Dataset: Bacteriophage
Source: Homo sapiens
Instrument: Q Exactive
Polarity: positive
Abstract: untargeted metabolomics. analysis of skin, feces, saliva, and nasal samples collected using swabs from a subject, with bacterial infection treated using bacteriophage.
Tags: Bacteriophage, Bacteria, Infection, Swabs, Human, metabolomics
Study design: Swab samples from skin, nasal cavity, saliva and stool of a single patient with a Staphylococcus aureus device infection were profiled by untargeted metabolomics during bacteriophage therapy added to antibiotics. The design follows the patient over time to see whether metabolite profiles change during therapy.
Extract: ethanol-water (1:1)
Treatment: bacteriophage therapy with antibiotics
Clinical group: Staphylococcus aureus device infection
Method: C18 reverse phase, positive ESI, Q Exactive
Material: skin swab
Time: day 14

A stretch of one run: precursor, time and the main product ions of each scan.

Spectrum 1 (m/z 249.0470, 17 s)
| m/z | rel. int. |
|---|---|
| 101.008 | 46 |
| 119.019 | 115 |
| 129.003 | 514 |
| 131.019 | 103 |
| 143.019 | 411 |
| 147.014 | 999 |
| 153.003 | 45 |
| 155.019 | 410 |
| 159.014 | 315 |
| 161.030 | 267 |
| 171.014 | 144 |
| 173.030 | 434 |
| 177.024 | 240 |
| 183.014 | 58 |
| 185.029 | 85 |
| 189.024 | 500 |
| 191.040 | 45 |
| 201.024 | 46 |
| 207.035 | 59 |
| 219.035 | 46 |
| 221.051 | 124 |
| 249.046 | 634 |

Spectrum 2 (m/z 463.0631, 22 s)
| m/z | rel. int. |
|---|---|
| 143.019 | 105 |
| 155.019 | 94 |
| 161.029 | 85 |
| 173.029 | 89 |
| 180.976 | 53 |
| 185.030 | 175 |
| 198.987 | 640 |
| 203.039 | 87 |
| 216.995 | 141 |
| 221.050 | 65 |
| 222.975 | 64 |
| 228.986 | 66 |
| 240.985 | 193 |
| 245.052 | 252 |
| 258.997 | 370 |
| 283.002 | 595 |
| 301.008 | 999 |
| 305.072 | 68 |
| 319.018 | 400 |
| 334.997 | 72 |
| 343.027 | 641 |
| 463.062 | 360 |

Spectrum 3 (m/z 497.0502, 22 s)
| m/z | rel. int. |
|---|---|
| 98.976 | 51 |
| 158.997 | 35 |
| 170.997 | 75 |
| 172.953 | 29 |
| 177.007 | 32 |
| 189.007 | 44 |
| 196.952 | 73 |
| 201.009 | 46 |
| 214.964 | 231 |
| 219.018 | 42 |
| 226.962 | 46 |
| 237.029 | 54 |
| 244.966 | 87 |
| 245.054 | 30 |
| 256.970 | 49 |
| 274.976 | 111 |
| 298.974 | 38 |
| 316.986 | 999 |
| 334.996 | 859 |
| 343.928 | 26 |
| 351.412 | 29 |
| 358.012 | 54 |

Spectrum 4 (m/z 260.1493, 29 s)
| m/z | rel. int. |
|---|---|
| 83.049 | 120 |
| 84.081 | 333 |
| 86.097 | 622 |
| 88.039 | 372 |
| 95.060 | 293 |
| 96.044 | 534 |
| 99.044 | 119 |
| 123.044 | 203 |
| 127.063 | 178 |
| 128.107 | 200 |
| 132.102 | 172 |
| 142.050 | 149 |
| 144.102 | 299 |
| 145.073 | 186 |
| 145.089 | 125 |
| 147.044 | 164 |
| 165.054 | 201 |
| 196.133 | 376 |
| 214.108 | 110 |
| 214.144 | 999 |
| 242.139 | 517 |
| 260.151 | 845 |

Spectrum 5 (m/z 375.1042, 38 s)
| m/z | rel. int. |
|---|---|
| 104.990 | 50 |
| 123.044 | 310 |
| 143.902 | 41 |
| 151.048 | 54 |
| 152.032 | 89 |
| 169.059 | 153 |
| 177.055 | 217 |
| 183.954 | 44 |
| 205.049 | 58 |
| 210.061 | 57 |
| 223.071 | 314 |
| 229.032 | 57 |
| 235.059 | 85 |
| 247.043 | 76 |
| 265.117 | 82 |
| 294.077 | 132 |
| 311.104 | 762 |
| 358.076 | 139 |
| 375.102 | 999 |

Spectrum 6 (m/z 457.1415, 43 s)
| m/z | rel. int. |
|---|---|
| 56.962 | 26 |
| 58.964 | 29 |
| 112.022 | 34 |
| 125.096 | 48 |
| 199.064 | 167 |
| 211.753 | 41 |
| 217.074 | 195 |
| 273.197 | 33 |
| 279.023 | 73 |
| 291.175 | 36 |
| 297.031 | 999 |
| 315.043 | 525 |
| 338.056 | 37 |
| 382.245 | 33 |

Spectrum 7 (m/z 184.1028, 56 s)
| m/z | rel. int. |
|---|---|
| 67.882 | 45 |
| 85.065 | 50 |
| 98.060 | 65 |
| 112.040 | 51 |
| 138.055 | 117 |
| 138.091 | 123 |
| 166.093 | 66 |
| 184.103 | 999 |

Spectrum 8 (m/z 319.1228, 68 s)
| m/z | rel. int. |
|---|---|
| 62.982 | 35 |
| 95.105 | 28 |
| 161.979 | 29 |
| 173.030 | 106 |
| 189.061 | 65 |
| 191.040 | 999 |
| 215.040 | 134 |
| 233.051 | 253 |
| 257.126 | 57 |
| 273.102 | 51 |
| 275.112 | 33 |
| 301.117 | 35 |
| 319.126 | 889 |

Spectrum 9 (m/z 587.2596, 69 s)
| m/z | rel. int. |
|---|---|
| 142.017 | 106 |
| 160.028 | 133 |
| 183.044 | 330 |
| 201.055 | 999 |
| 203.034 | 248 |
| 219.066 | 213 |
| 225.055 | 119 |
| 227.035 | 121 |
| 227.070 | 153 |
| 243.066 | 94 |
| 245.045 | 89 |
| 251.070 | 226 |
| 268.098 | 382 |
| 269.081 | 183 |
| 271.097 | 104 |
| 310.107 | 139 |
| 313.107 | 78 |
| 329.114 | 266 |
| 373.103 | 193 |
| 415.114 | 185 |
| 459.176 | 98 |
| 501.189 | 228 |

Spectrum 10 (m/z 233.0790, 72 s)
| m/z | rel. int. |
|---|---|
| 82.895 | 55 |
| 164.137 | 71 |
| 177.056 | 77 |
| 189.062 | 223 |
| 233.079 | 999 |

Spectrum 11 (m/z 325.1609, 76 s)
| m/z | rel. int. |
|---|---|
| 70.065 | 100 |
| 81.034 | 107 |
| 156.965 | 87 |
| 181.050 | 197 |
| 296.791 | 91 |
| 315.256 | 77 |
| 325.162 | 999 |

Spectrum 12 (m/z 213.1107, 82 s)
| m/z | rel. int. |
|---|---|
| 88.076 | 84 |
| 95.085 | 77 |
| 99.044 | 106 |
| 103.097 | 67 |
| 125.060 | 128 |
| 125.096 | 73 |
| 135.045 | 62 |
| 140.059 | 65 |
| 151.040 | 68 |
| 153.091 | 227 |
| 165.056 | 95 |
| 167.070 | 233 |
| 195.101 | 175 |
| 213.110 | 999 |

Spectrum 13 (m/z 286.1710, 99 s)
| m/z | rel. int. |
|---|---|
| 152.004 | 59 |
| 254.087 | 82 |
| 268.160 | 180 |
| 286.171 | 999 |

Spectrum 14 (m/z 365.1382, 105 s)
| m/z | rel. int. |
|---|---|
| 341.685 | 86 |
| 347.167 | 252 |
| 365.136 | 999 |

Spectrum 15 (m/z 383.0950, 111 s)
| m/z | rel. int. |
|---|---|
| 58.962 | 54 |
| 183.830 | 61 |
| 247.050 | 65 |
| 255.051 | 67 |
| 373.671 | 73 |
| 383.093 | 999 |

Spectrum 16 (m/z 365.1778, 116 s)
| m/z | rel. int. |
|---|---|
| 52.959 | 40 |
| 59.907 | 46 |
| 201.091 | 50 |
| 347.168 | 999 |
| 365.178 | 963 |

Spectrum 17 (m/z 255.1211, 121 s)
| m/z | rel. int. |
|---|---|
| 69.034 | 50 |
| 172.795 | 40 |
| 181.050 | 69 |
| 196.874 | 45 |
| 219.102 | 58 |
| 219.150 | 160 |
| 224.746 | 50 |
| 237.111 | 141 |
| 237.161 | 125 |
| 255.121 | 999 |

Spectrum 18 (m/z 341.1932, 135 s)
| m/z | rel. int. |
|---|---|
| 63.960 | 24 |
| 64.904 | 23 |
| 79.904 | 26 |
| 116.016 | 53 |
| 137.061 | 40 |
| 139.050 | 78 |
| 192.048 | 50 |
| 251.126 | 30 |
| 295.075 | 175 |
| 323.147 | 52 |
| 335.762 | 30 |
| 341.194 | 999 |

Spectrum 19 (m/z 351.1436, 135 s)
| m/z | rel. int. |
|---|---|
| 87.044 | 188 |
| 167.070 | 121 |
| 193.086 | 98 |
| 195.080 | 93 |
| 204.079 | 133 |
| 205.085 | 106 |
| 209.096 | 163 |
| 211.111 | 90 |
| 224.083 | 103 |
| 225.092 | 151 |
| 227.106 | 153 |
| 237.091 | 106 |
| 239.106 | 615 |
| 255.102 | 240 |
| 283.097 | 831 |
| 287.129 | 102 |
| 293.136 | 130 |
| 303.122 | 181 |
| 315.123 | 664 |
| 319.116 | 128 |
| 333.133 | 236 |
| 351.141 | 999 |

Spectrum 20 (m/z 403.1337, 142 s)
| m/z | rel. int. |
|---|---|
| 100.118 | 30 |
| 153.054 | 62 |
| 159.044 | 42 |
| 161.060 | 60 |
| 165.064 | 83 |
| 167.055 | 113 |
| 167.069 | 45 |
| 183.066 | 65 |
| 191.069 | 55 |
| 192.079 | 46 |
| 219.066 | 64 |
| 238.093 | 84 |
| 251.100 | 299 |
| 255.862 | 35 |
| 293.147 | 306 |
| 339.135 | 999 |
| 403.133 | 885 |

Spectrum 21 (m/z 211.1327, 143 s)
| m/z | rel. int. |
|---|---|
| 71.050 | 161 |
| 93.070 | 192 |
| 95.049 | 134 |
| 95.086 | 151 |
| 99.044 | 673 |
| 105.070 | 130 |
| 107.086 | 131 |
| 109.065 | 350 |
| 123.044 | 132 |
| 123.080 | 249 |
| 125.096 | 113 |
| 133.101 | 279 |
| 135.080 | 283 |
| 151.111 | 192 |
| 153.091 | 999 |
| 165.091 | 125 |
| 167.070 | 130 |
| 175.112 | 164 |
| 179.070 | 232 |
| 193.086 | 179 |
| 193.122 | 319 |
| 211.130 | 718 |

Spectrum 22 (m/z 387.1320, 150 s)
| m/z | rel. int. |
|---|---|
| 153.055 | 34 |
| 169.049 | 30 |
| 213.043 | 253 |
| 219.102 | 33 |
| 231.054 | 999 |
| 249.065 | 371 |
| 254.071 | 29 |
| 387.132 | 260 |

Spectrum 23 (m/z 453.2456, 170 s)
| m/z | rel. int. |
|---|---|
| 137.059 | 50 |
| 153.054 | 63 |
| 154.058 | 33 |
| 181.050 | 28 |
| 185.081 | 204 |
| 186.085 | 148 |
| 268.080 | 32 |
| 337.124 | 29 |
| 338.168 | 23 |
| 339.136 | 29 |
| 342.831 | 22 |
| 385.332 | 23 |
| 395.243 | 30 |
| 435.231 | 34 |
| 438.915 | 22 |
| 453.243 | 999 |

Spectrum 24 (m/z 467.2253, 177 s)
| m/z | rel. int. |
|---|---|
| 91.903 | 531 |
| 125.095 | 265 |
| 185.837 | 297 |
| 206.808 | 303 |
| 212.210 | 273 |
| 235.962 | 292 |
| 245.071 | 651 |
| 309.133 | 350 |
| 323.081 | 999 |
| 341.091 | 612 |
| 351.141 | 334 |
| 365.088 | 578 |
| 391.846 | 348 |
| 449.254 | 402 |

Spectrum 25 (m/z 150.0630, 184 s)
| m/z | rel. int. |
|---|---|
| 96.052 | 18 |
| 105.033 | 202 |
| 106.037 | 688 |
| 150.063 | 999 |

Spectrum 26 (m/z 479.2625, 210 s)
| m/z | rel. int. |
|---|---|
| 71.050 | 60 |
| 87.981 | 73 |
| 107.086 | 117 |
| 109.065 | 79 |
| 125.096 | 102 |
| 135.080 | 79 |
| 137.096 | 74 |
| 146.038 | 59 |
| 165.091 | 55 |
| 298.161 | 71 |
| 345.226 | 61 |
| 363.178 | 117 |
| 421.223 | 74 |
| 479.258 | 999 |

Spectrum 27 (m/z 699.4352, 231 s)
| m/z | rel. int. |
|---|---|
| 229.075 | 117 |
| 247.085 | 61 |
| 251.096 | 24 |
| 269.106 | 109 |
| 287.117 | 36 |
| 333.173 | 58 |
| 351.184 | 106 |
| 369.195 | 999 |
| 370.199 | 28 |
| 387.206 | 291 |
| 410.220 | 24 |

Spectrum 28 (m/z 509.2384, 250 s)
| m/z | rel. int. |
|---|---|
| 81.070 | 105 |
| 93.070 | 122 |
| 105.035 | 67 |
| 107.085 | 90 |
| 109.065 | 78 |
| 269.020 | 77 |
| 306.961 | 71 |
| 509.235 | 999 |

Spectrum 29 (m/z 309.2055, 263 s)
| m/z | rel. int. |
|---|---|
| 71.086 | 118 |
| 81.070 | 157 |
| 93.070 | 119 |
| 95.086 | 142 |
| 99.080 | 136 |
| 105.070 | 113 |
| 107.049 | 185 |
| 109.101 | 134 |
| 133.065 | 206 |
| 137.060 | 236 |
| 137.096 | 117 |
| 151.112 | 104 |
| 161.060 | 119 |
| 162.068 | 197 |
| 165.090 | 104 |
| 193.123 | 142 |
| 235.075 | 143 |
| 245.191 | 155 |
| 263.201 | 155 |
| 273.185 | 248 |
| 291.195 | 600 |
| 309.204 | 999 |

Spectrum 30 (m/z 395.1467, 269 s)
| m/z | rel. int. |
|---|---|
| 81.070 | 143 |
| 93.070 | 82 |
| 95.085 | 74 |
| 99.044 | 99 |
| 107.086 | 79 |
| 111.081 | 82 |
| 119.085 | 94 |
| 123.117 | 83 |
| 125.096 | 197 |
| 133.101 | 102 |
| 147.116 | 89 |
| 159.117 | 92 |
| 165.127 | 81 |
| 195.099 | 153 |
| 229.196 | 71 |
| 335.222 | 140 |
| 336.193 | 97 |
| 354.204 | 181 |
| 371.215 | 82 |
| 372.215 | 114 |
| 377.234 | 82 |
| 395.151 | 999 |

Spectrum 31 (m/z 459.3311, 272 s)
| m/z | rel. int. |
|---|---|
| 57.070 | 36 |
| 58.973 | 22 |
| 69.070 | 68 |
| 81.070 | 37 |
| 89.060 | 53 |
| 91.905 | 37 |
| 93.070 | 34 |
| 95.086 | 45 |
| 105.070 | 33 |
| 107.086 | 34 |
| 109.101 | 31 |
| 119.086 | 31 |
| 131.086 | 29 |
| 133.085 | 30 |
| 181.976 | 31 |
| 459.330 | 999 |

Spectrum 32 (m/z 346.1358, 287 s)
| m/z | rel. int. |
|---|---|
| 56.965 | 166 |
| 136.922 | 64 |
| 154.932 | 228 |
| 172.943 | 999 |
| 190.953 | 993 |
| 195.959 | 39 |
| 208.964 | 41 |
| 213.969 | 43 |
| 226.217 | 25 |
| 227.221 | 28 |
| 243.164 | 22 |
| 261.173 | 24 |
| 305.110 | 21 |
| 323.120 | 157 |
| 341.131 | 630 |

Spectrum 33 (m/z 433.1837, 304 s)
| m/z | rel. int. |
|---|---|
| 69.070 | 23 |
| 89.060 | 34 |
| 91.902 | 53 |
| 93.070 | 33 |
| 95.086 | 27 |
| 97.101 | 28 |
| 98.984 | 272 |
| 107.086 | 40 |
| 117.070 | 27 |
| 119.086 | 32 |
| 133.101 | 43 |
| 155.069 | 29 |
| 351.131 | 59 |
| 369.141 | 73 |
| 387.151 | 903 |
| 405.162 | 999 |
| 410.166 | 36 |
| 423.173 | 196 |
| 428.174 | 44 |

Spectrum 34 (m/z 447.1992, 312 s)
| m/z | rel. int. |
|---|---|
| 69.070 | 25 |
| 93.070 | 22 |
| 95.086 | 20 |
| 107.086 | 27 |
| 109.101 | 27 |
| 331.188 | 25 |
| 365.147 | 47 |
| 383.156 | 60 |
| 401.167 | 700 |
| 419.178 | 999 |
| 424.183 | 30 |
| 437.188 | 144 |
| 442.192 | 47 |

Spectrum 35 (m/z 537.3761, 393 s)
| m/z | rel. int. |
|---|---|
| 120.032 | 58 |
| 124.049 | 207 |
| 165.089 | 167 |
| 187.133 | 166 |
| 188.134 | 77 |
| 203.222 | 64 |
| 207.099 | 156 |
| 207.136 | 999 |
| 250.192 | 54 |
| 251.126 | 200 |
| 266.148 | 82 |
| 267.157 | 183 |
| 382.064 | 86 |

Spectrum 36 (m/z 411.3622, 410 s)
| m/z | rel. int. |
|---|---|
| 69.070 | 354 |
| 71.086 | 194 |
| 81.070 | 539 |
| 83.086 | 200 |
| 95.086 | 963 |
| 107.086 | 332 |
| 109.101 | 563 |
| 119.086 | 225 |
| 121.101 | 296 |
| 123.117 | 300 |
| 133.101 | 230 |
| 135.117 | 380 |
| 137.133 | 999 |
| 147.117 | 245 |
| 149.132 | 334 |
| 157.101 | 204 |
| 159.117 | 260 |
| 161.133 | 436 |
| 191.180 | 326 |
| 243.211 | 186 |
| 393.353 | 572 |
| 411.366 | 872 |

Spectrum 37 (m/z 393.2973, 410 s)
| m/z | rel. int. |
|---|---|
| 57.070 | 53 |
| 69.070 | 48 |
| 71.086 | 34 |
| 81.070 | 106 |
| 95.085 | 74 |
| 97.101 | 48 |
| 109.101 | 45 |
| 157.101 | 61 |
| 159.117 | 39 |
| 171.117 | 38 |
| 208.074 | 34 |
| 231.800 | 38 |
| 393.297 | 999 |

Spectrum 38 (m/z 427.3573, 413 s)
| m/z | rel. int. |
|---|---|
| 57.070 | 263 |
| 69.070 | 225 |
| 71.086 | 186 |
| 81.070 | 252 |
| 83.086 | 128 |
| 93.070 | 140 |
| 95.086 | 463 |
| 97.101 | 176 |
| 105.070 | 130 |
| 107.085 | 235 |
| 109.101 | 338 |
| 121.101 | 140 |
| 123.117 | 196 |
| 133.101 | 187 |
| 135.117 | 132 |
| 147.117 | 160 |
| 159.117 | 130 |
| 191.106 | 142 |
| 287.201 | 166 |
| 386.238 | 134 |
| 409.347 | 254 |
| 427.360 | 999 |

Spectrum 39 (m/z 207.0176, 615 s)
| m/z | rel. int. |
|---|---|
| 115.964 | 999 |
| 116.972 | 60 |
| 133.975 | 394 |
| 156.991 | 63 |
| 165.991 | 77 |
| 184.001 | 134 |
